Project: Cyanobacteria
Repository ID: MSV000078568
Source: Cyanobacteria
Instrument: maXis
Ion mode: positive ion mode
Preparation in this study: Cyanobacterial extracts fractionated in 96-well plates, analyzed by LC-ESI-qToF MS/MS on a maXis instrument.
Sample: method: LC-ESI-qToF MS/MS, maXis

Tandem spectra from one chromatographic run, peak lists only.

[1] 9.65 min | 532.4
115.1  99
226.9  131
231.1  101
279.2  88
294.9  85
462.8  108
521.9  154
529.4  104
532.4  999
532.5  127

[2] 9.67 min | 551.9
185.1  513
214.2  681
243.2  504
336.2  448
387.8  401
485.1  420
530.8  485
543.9  542
550.3  476
551.6  999

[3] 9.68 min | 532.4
117.1  51
155.2  57
362.9  69
521.4  70
521.9  103
529.4  70
529.9  114
530.4  98
530.9  67
532.4  999

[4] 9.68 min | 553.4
149.2  96
188.1  126
257.2  104
272.2  112
419.5  94
508.8  90
540.5  116
543.9  90
550.6  174
553.4  999

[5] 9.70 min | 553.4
227.0  105
485.4  128
524.4  93
542.4  140
543.9  117
550.6  185
551.4  110
551.8  84
551.9  114
553.4  999

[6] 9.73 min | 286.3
159.9  27
173.1  37
192.2  30
202.1  28
214.7  32
215.2  32
268.3  43
283.9  27
284.3  48
286.3  999

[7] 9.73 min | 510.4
138.1  84
256.3  105
329.2  129
330.2  90
371.2  106
439.1  108
447.0  84
479.7  85
508.6  158
510.3  999

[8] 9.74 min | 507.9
245.2  666
273.2  777
353.2  749
394.2  694
397.2  985
442.9  749
488.4  680
499.4  915
499.9  999
505.3  749

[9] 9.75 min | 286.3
113.1  56
141.8  48
142.1  43
187.2  42
213.6  50
231.2  48
284.3  105
286.2  45
286.3  52
286.3  999

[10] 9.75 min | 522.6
72.1  89
138.1  97
177.0  103
185.1  95
252.9  103
254.9  111
276.9  97
337.9  113
413.2  101
522.6  999

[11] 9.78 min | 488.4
158.1  64
160.6  71
194.1  89
232.1  70
351.2  70
356.9  64
437.2  89
485.8  71
485.8  67
488.3  999

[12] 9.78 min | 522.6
90.8  120
163.1  89
191.1  85
227.0  94
243.2  87
254.3  92
267.2  94
488.3  90
488.8  115
522.6  999

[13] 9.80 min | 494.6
169.1  107
227.0  200
288.9  124
355.0  100
362.9  183
385.2  90
491.3  109
492.5  106
492.6  96
494.6  999

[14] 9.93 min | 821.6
159.0  137
226.9  218
303.9  94
329.9  102
340.3  94
362.9  92
401.3  98
413.3  102
592.8  96
821.6  999

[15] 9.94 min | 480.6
235.8  85
239.3  83
256.3  96
388.8  100
413.3  133
413.3  137
421.2  86
441.3  131
480.5  999
481.0  92

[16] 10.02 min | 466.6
123.9  69
215.3  76
242.3  98
329.2  72
399.2  95
423.1  77
465.0  110
466.3  246
466.5  999
466.8  200

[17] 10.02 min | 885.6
159.0  97
283.5  60
410.5  138
413.3  334
414.3  195
415.3  66
495.3  999
495.6  79
496.3  295
497.3  97

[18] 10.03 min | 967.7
60.3  81
227.0  89
271.0  67
494.6  436
495.3  999
495.6  186
496.3  429
776.2  83
838.9  85
967.6  350

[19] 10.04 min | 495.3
158.1  14
159.0  18
227.0  116
294.9  16
362.9  26
443.8  15
492.7  12
495.1  13
495.3  999
495.6  98

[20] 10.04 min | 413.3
109.1  218
110.1  76
134.1  67
213.6  71
271.2  70
301.1  89
410.5  83
410.8  66
411.5  193
413.3  999

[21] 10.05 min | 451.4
90.8  63
226.0  57
272.7  55
372.2  57
385.2  100
409.4  57
413.3  183
451.1  69
451.2  67
451.4  999

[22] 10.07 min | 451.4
159.0  29
227.0  57
359.3  30
370.8  30
371.2  31
401.4  33
413.3  106
416.3  29
451.3  30
451.4  999

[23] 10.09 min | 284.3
131.5  14
140.1  14
150.1  13
163.0  15
169.0  13
266.3  13
267.3  13
268.3  14
282.3  31
284.3  999

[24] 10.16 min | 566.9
159.0  207
185.1  160
227.0  999
294.9  272
362.9  573
363.9  178
430.9  469
431.9  128
532.4  93
564.6  98

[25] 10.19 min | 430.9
148.1  82
150.1  86
159.0  133
227.0  999
228.0  78
252.9  93
311.3  92
320.9  212
347.9  78
429.3  119

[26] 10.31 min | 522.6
97.3  62
158.5  62
184.9  74
185.9  62
252.9  81
284.8  62
341.2  70
519.8  70
520.6  134
522.6  999

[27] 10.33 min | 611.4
47.0  64
115.1  69
200.1  59
201.0  63
252.9  74
359.3  61
376.9  67
608.9  62
609.7  62
611.4  999

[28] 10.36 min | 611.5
201.0  27
214.1  28
227.0  110
243.2  30
306.9  29
403.3  26
472.9  38
578.4  27
609.5  53
611.4  999

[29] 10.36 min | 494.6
159.0  130
227.0  278
242.3  71
294.9  82
317.8  68
326.3  91
362.9  68
465.1  82
469.2  114
494.6  999

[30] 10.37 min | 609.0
173.2  694
200.9  666
226.9  999
336.9  624
374.9  638
456.8  624
560.8  721
569.4  624
577.4  638
605.4  999

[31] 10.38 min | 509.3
227.0  58
306.9  48
356.5  41
465.5  40
492.5  39
507.3  53
507.3  42
509.3  999
509.6  44
509.6  97

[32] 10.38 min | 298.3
126.1  62
184.9  54
215.9  60
252.9  104
256.3  42
298.3  999

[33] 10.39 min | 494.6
159.0  109
226.9  229
270.3  61
288.9  98
289.9  66
343.8  60
490.2  73
492.6  160
494.4  91
494.6  999

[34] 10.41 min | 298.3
67.1  47
158.1  38
172.1  35
184.9  115
230.1  36
252.9  36
268.5  36
296.3  63
298.2  55
298.3  999

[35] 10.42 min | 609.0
172.1  777
200.9  761
227.0  825
272.7  825
295.5  841
552.7  777
600.5  999
605.4  920
606.4  761
606.4  888

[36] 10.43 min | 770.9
79.4  101
159.0  496
227.0  999
362.9  351
430.0  101
430.9  627
498.9  387
566.9  446
702.8  231
770.8  116

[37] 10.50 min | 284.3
74.7  17
95.1  24
109.1  17
135.1  22
138.0  19
167.4  17
202.9  20
244.9  17
266.3  21
284.3  999

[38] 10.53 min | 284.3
90.8  32
102.1  28
118.8  29
192.9  27
200.9  29
201.0  27
247.4  28
262.9  28
268.3  34
284.3  999

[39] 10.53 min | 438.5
102.1  102
226.9  104
240.1  111
242.3  106
293.2  113
306.9  104
371.2  106
411.2  102
438.5  999
438.6  113

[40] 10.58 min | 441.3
159.0  61
227.0  101
371.2  72
406.2  40
438.5  589
439.3  36
439.5  494
441.2  39
441.3  999
441.4  36

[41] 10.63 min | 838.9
159.0  192
227.0  999
294.9  118
362.9  94
498.9  102
566.9  280
586.5  82
634.9  130
702.9  123
770.8  102

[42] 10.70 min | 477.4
135.0  213
160.4  209
216.9  240
238.3  226
256.3  204
309.2  226
474.3  373
475.3  266
475.5  213
477.4  999

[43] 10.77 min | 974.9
159.0  170
227.0  999
294.9  135
362.9  282
430.9  232
438.5  212
566.9  133
634.9  149
702.9  481
838.8  162

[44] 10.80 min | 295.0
78.1  66
91.0  89
142.1  72
159.0  999
160.1  89
182.9  73
226.9  597
228.0  69
293.2  108
293.2  83

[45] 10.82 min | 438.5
168.7  19
185.9  19
186.9  22
218.9  18
242.3  18
371.2  48
373.2  18
436.4  19
438.3  18
438.5  999

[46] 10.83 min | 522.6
86.8  71
184.9  197
185.9  116
207.1  62
252.9  109
311.8  77
320.9  74
327.2  68
519.5  66
522.6  999

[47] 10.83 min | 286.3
87.9  73
144.1  84
172.0  71
184.9  67
228.2  75
233.9  93
284.2  69
284.3  151
286.3  78
286.3  999

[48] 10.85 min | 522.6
70.7  71
182.9  69
184.9  111
227.0  97
252.9  202
320.9  110
388.9  70
456.8  93
522.4  69
522.6  999

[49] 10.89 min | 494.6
89.8  20
159.0  23
227.0  187
242.3  26
294.9  24
362.9  25
455.3  49
456.3  22
492.5  39
494.6  999

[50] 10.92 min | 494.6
75.6  17
227.0  218
242.3  34
270.3  19
294.9  25
362.9  53
453.3  18
455.3  55
494.6  999
494.7  17

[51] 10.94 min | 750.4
227.0  59
693.3  37
709.4  999
710.4  458
711.4  540
712.4  178
713.4  34
747.9  35
750.4  75
750.5  30

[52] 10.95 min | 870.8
226.9  999
294.9  127
362.9  164
430.9  127
441.3  122
566.9  325
567.9  113
634.9  127
702.9  114
703.9  127

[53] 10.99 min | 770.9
159.0  105
227.0  999
294.9  75
362.9  125
430.9  131
498.9  289
566.9  157
634.9  367
635.9  80
702.9  157

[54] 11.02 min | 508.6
226.9  247
228.0  100
256.3  306
284.0  80
284.3  173
323.0  89
371.2  161
397.4  84
505.5  122
508.5  999

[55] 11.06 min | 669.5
159.0  44
226.9  108
362.9  97
430.9  63
498.9  50
566.9  38
667.4  45
669.4  33
669.5  999
669.6  39

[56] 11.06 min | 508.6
91.0  51
181.2  53
256.3  150
284.3  84
305.2  51
371.2  84
454.6  59
461.0  54
506.6  72
508.5  999

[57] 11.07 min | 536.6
221.9  89
284.3  210
285.3  77
285.3  73
520.7  79
533.3  73
533.4  73
533.8  86
534.6  82
536.6  999

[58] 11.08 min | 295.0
84.7  70
91.0  169
103.1  72
159.0  999
160.1  173
184.9  70
194.1  115
225.5  93
227.0  568
293.1  89

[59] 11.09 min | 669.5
159.0  42
227.0  155
294.9  34
311.3  49
362.9  73
430.9  83
498.9  40
667.0  58
667.5  48
669.5  999

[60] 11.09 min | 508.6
184.9  39
227.0  71
243.9  45
256.3  198
284.3  124
371.2  56
371.2  42
453.8  40
494.4  41
508.5  999

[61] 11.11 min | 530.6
159.0  73
227.0  225
277.2  37
362.9  36
367.4  34
498.9  39
527.3  34
528.4  49
530.4  70
530.5  999

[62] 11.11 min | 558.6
161.0  99
184.9  84
216.9  146
226.9  119
258.1  84
276.1  86
284.9  132
430.9  123
556.9  93
558.6  999

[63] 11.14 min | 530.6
146.5  63
159.0  118
192.5  79
226.9  284
227.9  65
417.7  70
487.4  64
528.5  65
530.4  112
530.5  999

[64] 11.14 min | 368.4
184.9  79
252.9  73
254.9  64
282.3  569
283.3  188
308.3  105
326.3  424
327.3  119
368.4  999
368.4  170

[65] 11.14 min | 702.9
159.0  293
227.0  999
345.2  209
352.9  137
362.9  298
430.9  619
431.9  147
498.9  154
566.9  136
670.5  142

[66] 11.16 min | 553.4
441.2  124
497.3  999
498.3  281
508.5  435
509.5  428
511.8  100
550.6  264
551.4  144
551.6  146
553.4  313

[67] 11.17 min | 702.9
159.0  516
227.0  910
345.2  156
361.1  117
362.9  396
430.9  999
431.9  120
566.9  230
669.5  216
670.0  134

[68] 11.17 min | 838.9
159.0  166
227.0  999
294.9  107
362.9  278
430.9  153
498.9  137
566.9  264
634.9  145
702.9  95
770.9  130

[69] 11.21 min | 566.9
159.0  408
227.0  977
294.9  291
362.9  999
430.9  562
431.9  103
498.9  110
530.5  192
565.4  104
566.6  104

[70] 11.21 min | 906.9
226.9  999
294.9  114
362.9  376
430.9  265
498.9  123
566.9  212
634.9  147
702.9  216
770.8  179
838.8  118

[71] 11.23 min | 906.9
159.0  337
227.0  999
228.0  224
294.9  159
362.9  156
430.9  428
566.9  252
634.9  382
702.9  221
770.8  302

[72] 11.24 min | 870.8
159.0  163
227.0  999
310.9  99
362.9  142
430.9  131
498.8  97
566.9  283
702.9  146
830.3  108
867.6  108

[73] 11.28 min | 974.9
159.0  174
227.0  999
362.9  291
430.9  334
515.9  142
566.9  149
702.9  316
770.9  185
838.8  226
974.6  243

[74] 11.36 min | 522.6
184.9  74
226.9  85
298.3  98
388.8  74
456.8  62
519.3  60
520.4  59
520.6  95
522.4  60
522.6  999

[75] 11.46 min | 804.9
159.0  221
227.0  999
326.9  86
362.9  314
430.9  260
498.9  217
523.6  90
530.9  104
566.9  193
634.9  135

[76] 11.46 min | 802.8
66.0  115
159.0  259
227.0  999
362.9  438
430.9  105
430.9  322
498.9  312
566.9  142
643.9  113
799.7  120

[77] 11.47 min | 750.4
227.0  58
653.3  36
693.3  43
709.4  999
710.4  403
711.4  476
712.4  178
713.4  48
746.8  55
747.9  38

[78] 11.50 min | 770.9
159.0  204
227.0  999
294.9  95
362.9  186
430.9  426
498.9  550
499.9  142
566.9  329
634.9  314
702.9  111

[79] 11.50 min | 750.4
226.9  114
430.9  98
693.3  100
695.3  45
709.4  999
710.4  480
711.4  540
712.4  180
713.4  77
750.5  49

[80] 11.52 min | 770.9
159.0  308
227.0  999
362.9  303
430.9  813
498.9  693
566.9  552
567.9  199
634.9  426
702.9  160
768.5  96

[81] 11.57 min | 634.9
159.0  230
226.9  999
228.0  115
254.3  67
294.9  169
362.9  958
363.9  94
430.9  911
498.9  231
634.9  78

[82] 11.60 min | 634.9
91.0  60
159.0  189
227.0  861
228.0  59
294.9  63
362.9  999
430.9  486
498.9  218
566.9  69
634.9  72

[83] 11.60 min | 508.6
227.0  81
256.3  187
284.3  96
285.3  92
371.2  118
439.1  93
469.3  81
506.5  137
506.6  73
508.5  999

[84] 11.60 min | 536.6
159.0  72
226.9  153
282.3  83
284.3  154
362.9  78
384.4  72
492.5  83
520.6  95
533.3  88
536.6  999

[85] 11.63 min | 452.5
134.0  73
284.3  86
317.1  80
317.9  97
371.8  77
372.2  73
447.5  84
450.2  90
450.4  77
452.5  999

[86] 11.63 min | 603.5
219.6  87
226.9  168
330.3  75
430.9  126
502.5  89
601.4  417
601.5  96
603.4  241
603.5  999
603.6  81

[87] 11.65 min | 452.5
175.0  60
181.0  63
191.0  62
202.0  67
216.9  66
228.2  62
294.3  68
330.1  62
452.3  64
452.5  999

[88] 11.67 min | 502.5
70.4  54
151.1  69
184.9  57
226.9  261
294.9  60
346.3  57
364.9  96
366.9  68
500.5  77
502.5  999

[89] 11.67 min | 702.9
159.0  291
226.9  979
305.2  109
362.9  302
430.9  999
498.9  172
566.9  142
699.0  131
699.5  180
701.4  149

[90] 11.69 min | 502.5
159.0  29
227.0  110
228.0  45
320.9  43
335.0  22
363.9  21
499.3  24
500.5  34
502.3  34
502.5  999

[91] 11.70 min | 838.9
159.0  140
227.0  999
294.9  123
362.9  230
430.9  321
566.9  537
634.9  183
702.9  288
838.6  142
838.8  112

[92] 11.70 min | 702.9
159.0  391
227.0  999
294.9  73
362.9  249
430.9  603
498.9  217
566.9  213
670.5  107
699.0  90
699.5  179

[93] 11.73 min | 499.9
46.8  48
159.0  269
227.0  999
272.5  50
294.9  76
295.9  46
362.9  172
430.9  46
459.4  56
496.6  73

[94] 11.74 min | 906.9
159.0  217
227.0  999
362.9  411
430.9  347
498.9  207
566.9  197
634.9  314
635.9  166
702.9  365
770.9  207

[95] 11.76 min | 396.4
159.0  361
227.0  642
263.1  110
284.3  406
285.3  97
329.2  91
394.2  139
394.3  112
394.4  92
396.4  999

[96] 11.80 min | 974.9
227.0  999
362.9  287
363.9  169
430.9  348
494.6  386
498.9  149
702.9  371
770.9  172
838.8  256
972.6  207

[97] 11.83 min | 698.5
47.3  114
97.3  110
159.0  365
227.0  999
362.9  475
430.9  394
498.9  299
566.9  501
634.9  220
698.5  263

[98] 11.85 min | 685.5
159.0  16
227.0  36
362.9  12
378.9  9
430.9  8
665.5  7
683.6  8
685.4  999
685.6  12
685.6  8

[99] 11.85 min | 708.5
227.0  380
495.3  720
496.3  236
551.3  572
552.3  250
607.4  366
608.4  205
663.5  446
664.5  256
708.5  999

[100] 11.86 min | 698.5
119.0  114
159.0  224
227.0  999
362.9  305
430.9  549
431.9  142
498.9  161
566.9  547
689.1  114
698.5  488
